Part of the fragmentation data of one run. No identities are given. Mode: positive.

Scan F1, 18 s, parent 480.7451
Mz = 80.9484 height = 10 / Mz = 164.9308 height = 59 / Mz = 180.9057 height = 16
Mz = 186.9117 height = 35 / Mz = 204.9236 height = 19 / Mz = 216.9230 height = 7
Mz = 222.8909 height = 7 / Mz = 244.8724 height = 61 / Mz = 246.8705 height = 34
Mz = 254.9011 height = 5 / Mz = 260.8436 height = 9 / Mz = 262.8426 height = 7
Mz = 284.8881 height = 7 / Mz = 288.8618 height = 100 / Mz = 302.8314 height = 9
Mz = 304.8340 height = 20 / Mz = 306.8715 height = 100 / Mz = 318.8018 height = 7
Mz = 324.8803 height = 7 / Mz = 326.9221 height = 8 / Mz = 328.8530 height = 57
Mz = 346.8208 height = 14 / Mz = 346.8645 height = 62 / Mz = 364.8326 height = 18
Mz = 366.8273 height = 6 / Mz = 386.8104 height = 23 / Mz = 404.8154 height = 6
Mz = 430.8020 height = 7

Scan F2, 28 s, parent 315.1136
Mz = 115.0217 height = 60 / Mz = 121.0763 height = 16 / Mz = 122.0720 height = 100
Mz = 123.0786 height = 20 / Mz = 133.0763 height = 12 / Mz = 138.0684 height = 12
Mz = 139.0982 height = 18 / Mz = 149.0713 height = 15 / Mz = 163.0896 height = 14
Mz = 164.0731 height = 43 / Mz = 165.0492 height = 17 / Mz = 170.0288 height = 13
Mz = 176.0839 height = 13 / Mz = 179.0515 height = 15 / Mz = 181.0450 height = 42
Mz = 181.1003 height = 14 / Mz = 183.0598 height = 21 / Mz = 192.0615 height = 20
Mz = 193.0435 height = 19 / Mz = 194.0957 height = 16 / Mz = 210.0704 height = 95
Mz = 211.0567 height = 16 / Mz = 215.0162 height = 43 / Mz = 220.0803 height = 39
Mz = 222.0899 height = 19 / Mz = 251.0984 height = 75 / Mz = 268.1292 height = 23
Mz = 315.1155 height = 35

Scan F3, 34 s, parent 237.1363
Mz = 81.0443 height = 76 / Mz = 84.0441 height = 11 / Mz = 110.0718 height = 39
Mz = 122.0717 height = 78 / Mz = 123.0797 height = 81 / Mz = 124.0858 height = 23
Mz = 153.9110 height = 16 / Mz = 156.0779 height = 17 / Mz = 162.0936 height = 22
Mz = 169.9056 height = 12 / Mz = 170.9152 height = 59 / Mz = 171.9227 height = 31
Mz = 180.9099 height = 12 / Mz = 187.9173 height = 31 / Mz = 188.9249 height = 100
Mz = 190.9271 height = 17 / Mz = 192.1139 height = 14 / Mz = 192.9226 height = 14
Mz = 193.9304 height = 21 / Mz = 203.9165 height = 13 / Mz = 203.9355 height = 12
Mz = 205.9272 height = 35 / Mz = 206.9390 height = 19 / Mz = 209.1411 height = 47
Mz = 211.9404 height = 25 / Mz = 213.9427 height = 12 / Mz = 233.9249 height = 14
Mz = 237.1356 height = 46

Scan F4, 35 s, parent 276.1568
Mz = 72.0816 height = 25 / Mz = 87.0557 height = 6 / Mz = 96.0439 height = 4
Mz = 96.0822 height = 4 / Mz = 110.0716 height = 10 / Mz = 114.0926 height = 16
Mz = 136.9330 height = 8 / Mz = 138.0558 height = 6 / Mz = 154.9428 height = 20
Mz = 156.0780 height = 3 / Mz = 159.1139 height = 100 / Mz = 160.1201 height = 4
Mz = 165.0782 height = 4 / Mz = 169.9294 height = 5 / Mz = 171.9225 height = 6
Mz = 172.9525 height = 17 / Mz = 180.9182 height = 3 / Mz = 188.9279 height = 5
Mz = 189.1222 height = 4 / Mz = 190.9639 height = 12 / Mz = 212.9529 height = 7
Mz = 223.8926 height = 5 / Mz = 252.9180 height = 3

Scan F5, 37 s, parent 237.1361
Mz = 81.0449 height = 93 / Mz = 82.0532 height = 7 / Mz = 86.0989 height = 6
Mz = 107.0595 height = 5 / Mz = 110.0719 height = 35 / Mz = 122.0719 height = 78
Mz = 123.0791 height = 100 / Mz = 124.0873 height = 40 / Mz = 151.0878 height = 12
Mz = 152.9074 height = 6 / Mz = 153.9116 height = 7 / Mz = 156.0794 height = 7
Mz = 169.9078 height = 9 / Mz = 170.9149 height = 14 / Mz = 171.9226 height = 21
Mz = 185.9208 height = 6 / Mz = 187.9181 height = 17 / Mz = 188.9261 height = 42
Mz = 190.9248 height = 5 / Mz = 190.9650 height = 5 / Mz = 192.1169 height = 5
Mz = 203.9142 height = 11 / Mz = 205.9277 height = 19 / Mz = 206.9379 height = 8
Mz = 208.9373 height = 6 / Mz = 209.1410 height = 57 / Mz = 211.9417 height = 7
Mz = 237.1372 height = 30

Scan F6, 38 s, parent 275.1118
Mz = 110.0700 height = 3 / Mz = 136.9315 height = 13 / Mz = 154.9446 height = 10
Mz = 159.1138 height = 17 / Mz = 170.9165 height = 5 / Mz = 172.9525 height = 8
Mz = 187.9205 height = 3 / Mz = 188.9270 height = 9 / Mz = 190.9648 height = 8
Mz = 213.9227 height = 4 / Mz = 275.1127 height = 100

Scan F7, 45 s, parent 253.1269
Mz = 72.9381 height = 8 / Mz = 120.0810 height = 34 / Mz = 132.9609 height = 11
Mz = 134.9778 height = 7 / Mz = 136.0630 height = 10 / Mz = 136.9330 height = 5
Mz = 150.9712 height = 6 / Mz = 154.9421 height = 10 / Mz = 160.9899 height = 5
Mz = 168.9147 height = 8 / Mz = 170.9158 height = 41 / Mz = 171.9217 height = 14
Mz = 176.9864 height = 6 / Mz = 179.0018 height = 9 / Mz = 180.9136 height = 8
Mz = 186.9309 height = 6 / Mz = 187.9186 height = 23 / Mz = 188.9263 height = 100
Mz = 190.9645 height = 10 / Mz = 203.9346 height = 8 / Mz = 205.0180 height = 6
Mz = 205.9297 height = 18 / Mz = 206.9372 height = 22 / Mz = 213.9249 height = 6
Mz = 229.9307 height = 8

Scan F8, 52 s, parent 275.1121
Mz = 110.0713 height = 5 / Mz = 136.9324 height = 6 / Mz = 154.9446 height = 7
Mz = 156.0748 height = 8 / Mz = 164.0611 height = 4 / Mz = 172.9555 height = 9
Mz = 188.9262 height = 11 / Mz = 190.9633 height = 12 / Mz = 205.9251 height = 4
Mz = 213.9197 height = 4 / Mz = 228.9797 height = 6 / Mz = 275.1116 height = 100

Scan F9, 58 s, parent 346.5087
Mz = 84.0446 height = 4 / Mz = 84.0804 height = 6 / Mz = 86.0974 height = 5
Mz = 88.0392 height = 5 / Mz = 93.0445 height = 3 / Mz = 110.0717 height = 100
Mz = 111.0756 height = 5 / Mz = 122.0724 height = 4 / Mz = 126.0562 height = 6
Mz = 129.1030 height = 7 / Mz = 136.0876 height = 5 / Mz = 144.0664 height = 8
Mz = 155.0941 height = 3 / Mz = 156.0780 height = 55 / Mz = 157.0813 height = 5
Mz = 166.0623 height = 5 / Mz = 167.0958 height = 6 / Mz = 178.0637 height = 3
Mz = 181.1105 height = 3 / Mz = 189.0883 height = 6 / Mz = 193.1113 height = 5
Mz = 195.0880 height = 3 / Mz = 197.1319 height = 3 / Mz = 209.1045 height = 4
Mz = 222.0877 height = 3 / Mz = 227.1161 height = 11 / Mz = 239.1141 height = 4
Mz = 266.1633 height = 3

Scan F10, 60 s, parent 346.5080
Mz = 83.0608 height = 6 / Mz = 84.0436 height = 4 / Mz = 84.0811 height = 10
Mz = 86.0969 height = 4 / Mz = 88.0386 height = 4 / Mz = 93.0450 height = 4
Mz = 95.0611 height = 4 / Mz = 110.0716 height = 100 / Mz = 111.0748 height = 9
Mz = 122.0725 height = 5 / Mz = 126.0558 height = 7 / Mz = 129.1021 height = 7
Mz = 136.0877 height = 4 / Mz = 144.0663 height = 9 / Mz = 155.0952 height = 4
Mz = 156.0776 height = 65 / Mz = 157.0813 height = 4 / Mz = 166.0639 height = 4
Mz = 167.0947 height = 5 / Mz = 181.1079 height = 5 / Mz = 189.0881 height = 6
Mz = 193.1093 height = 4 / Mz = 195.0912 height = 4 / Mz = 209.1059 height = 6
Mz = 217.0819 height = 3 / Mz = 227.1145 height = 17 / Mz = 239.1176 height = 4
Mz = 266.1643 height = 4

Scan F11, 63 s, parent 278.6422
Mz = 84.0441 height = 11 / Mz = 85.0291 height = 6 / Mz = 86.0978 height = 21
Mz = 102.0546 height = 8 / Mz = 110.0717 height = 99 / Mz = 111.0757 height = 7
Mz = 122.0715 height = 9 / Mz = 126.0552 height = 16 / Mz = 138.0560 height = 9
Mz = 144.0647 height = 11 / Mz = 156.0782 height = 100 / Mz = 169.9362 height = 11
Mz = 170.9156 height = 29 / Mz = 171.0785 height = 11 / Mz = 171.9236 height = 13
Mz = 181.1097 height = 10 / Mz = 187.9202 height = 13 / Mz = 188.9268 height = 24
Mz = 189.0884 height = 12 / Mz = 201.9258 height = 6 / Mz = 203.9395 height = 10
Mz = 205.9306 height = 8 / Mz = 209.1051 height = 9 / Mz = 209.9481 height = 7
Mz = 211.9444 height = 14 / Mz = 213.9227 height = 15 / Mz = 215.1422 height = 9
Mz = 227.1138 height = 12

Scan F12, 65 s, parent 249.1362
Mz = 123.0822 height = 6 / Mz = 134.0704 height = 11 / Mz = 148.0891 height = 15
Mz = 150.1045 height = 7 / Mz = 160.0878 height = 17 / Mz = 171.0811 height = 7
Mz = 172.0866 height = 5 / Mz = 173.0973 height = 8 / Mz = 174.1042 height = 61
Mz = 175.1040 height = 10 / Mz = 176.0829 height = 11 / Mz = 176.1094 height = 5
Mz = 178.0998 height = 10 / Mz = 185.9302 height = 8 / Mz = 186.1033 height = 12
Mz = 188.9239 height = 12 / Mz = 189.1143 height = 26 / Mz = 190.1237 height = 12
Mz = 202.0995 height = 15 / Mz = 203.1293 height = 6 / Mz = 203.9388 height = 11
Mz = 204.1176 height = 7 / Mz = 217.1107 height = 7 / Mz = 219.1252 height = 64
Mz = 220.1304 height = 6 / Mz = 231.1254 height = 9 / Mz = 247.1212 height = 15
Mz = 249.1367 height = 100

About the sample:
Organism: Leptospira
Instrument: maXis
Medium: EMJH
Method: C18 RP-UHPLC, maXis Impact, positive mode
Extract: 10 mL culture volume extracted
Keywords: seed grants, leptospira
